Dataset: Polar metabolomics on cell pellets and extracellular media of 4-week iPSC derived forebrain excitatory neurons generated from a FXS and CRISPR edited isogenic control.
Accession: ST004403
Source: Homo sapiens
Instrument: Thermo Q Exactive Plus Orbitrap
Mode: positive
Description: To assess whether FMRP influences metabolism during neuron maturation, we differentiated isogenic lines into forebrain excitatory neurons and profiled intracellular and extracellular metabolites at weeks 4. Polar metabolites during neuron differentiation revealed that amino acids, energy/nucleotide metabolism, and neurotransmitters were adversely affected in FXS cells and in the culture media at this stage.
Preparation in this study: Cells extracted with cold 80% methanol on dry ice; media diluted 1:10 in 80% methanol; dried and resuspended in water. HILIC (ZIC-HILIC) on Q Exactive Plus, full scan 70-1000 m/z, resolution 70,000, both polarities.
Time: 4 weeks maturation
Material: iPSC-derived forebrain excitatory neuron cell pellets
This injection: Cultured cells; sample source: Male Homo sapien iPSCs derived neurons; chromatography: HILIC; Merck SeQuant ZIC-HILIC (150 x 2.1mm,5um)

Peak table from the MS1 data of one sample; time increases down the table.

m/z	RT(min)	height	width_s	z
74.095	16.06	9.1e4	26	-
235.181	16.06	5.0e4	36	-
187.144	16.06	4.8e4	39	-
212.085	16.06	4.6e4	17	-
186.912	16.08	2.3e5	38	-
195.138	16.08	6.5e4	127	-
181.097	16.08	5.1e4	23	-
138.103	16.08	4.5e4	32	-
165.071	16.08	3.5e4	26	-
146.926	16.08	3.5e4	31	-
186.149	16.11	6.2e4	29	-
203.184	16.11	4.7e4	47	-
268.104	16.11	3.8e4	15	-
113.104	16.11	3.8e4	29	-
143.118	16.11	3.8e4	28	-
392.287	16.11	3.7e4	25	-
175.090	16.11	3.5e4	16	-
226.937	16.13	1.9e5	36	-
184.920	16.13	5.9e4	28	-
188.942	16.13	4.7e4	31	-
172.146	16.13	4.2e4	20	-
132.102	16.16	7.4e5	9	-
223.169	16.16	6.5e4	52	-
188.129	16.16	5.2e4	41	-
88.079	16.16	4.8e4	15	-
123.117	16.16	4.3e4	22	-
196.126	16.16	4.2e4	28	-
211.108	16.16	4.1e4	7	-
185.184	16.16	3.5e4	22	-
153.091	16.18	7.6e4	116	-
156.991	16.18	7.2e4	235	-
185.165	16.18	4.8e4	22	-
223.192	16.18	4.4e4	36	-
160.965	16.18	4.0e4	13	-
78.956	16.18	3.9e4	13	-
141.091	16.18	3.8e4	12	-
373.322	16.18	3.1e4	19	-
226.905	16.20	2.4e5	29	-
239.128	16.20	1.0e5	58	-
87.056	16.20	6.7e4	16	-
195.088	16.20	5.5e4	58	-
184.889	16.20	5.1e4	22	-
224.881	16.20	4.8e4	17	-
313.176	16.20	3.8e4	9	-
226.123	16.20	3.5e4	9	-
308.886	16.23	6.2e4	33	-
218.949	16.23	5.9e4	36	-
268.893	16.23	5.6e4	35	-
464.844	16.23	4.9e4	15	-
94.046	16.23	4.6e4	35	-
266.897	16.25	1.6e5	15	-
290.884	16.25	8.0e4	20	-
332.869	16.25	7.3e4	15	-
332.901	16.25	5.8e4	23	-
398.873	16.25	5.3e4	29	-
398.841	16.25	5.3e4	6	-
200.128	16.25	4.1e4	41	-
482.824	16.28	6.6e4	9	-
88.079	16.30	4.9e4	12	-
183.102	16.30	4.1e4	12	-
200.201	16.30	3.7e4	17	-
84.064	16.32	4.8e4	9	-
150.027	16.35	6.0e4	190	-
250.051	16.37	1.8e5	14	-
105.034	16.37	6.0e4	206	-
133.076	16.37	5.5e4	71	-
117.139	16.40	7.1e4	109	-
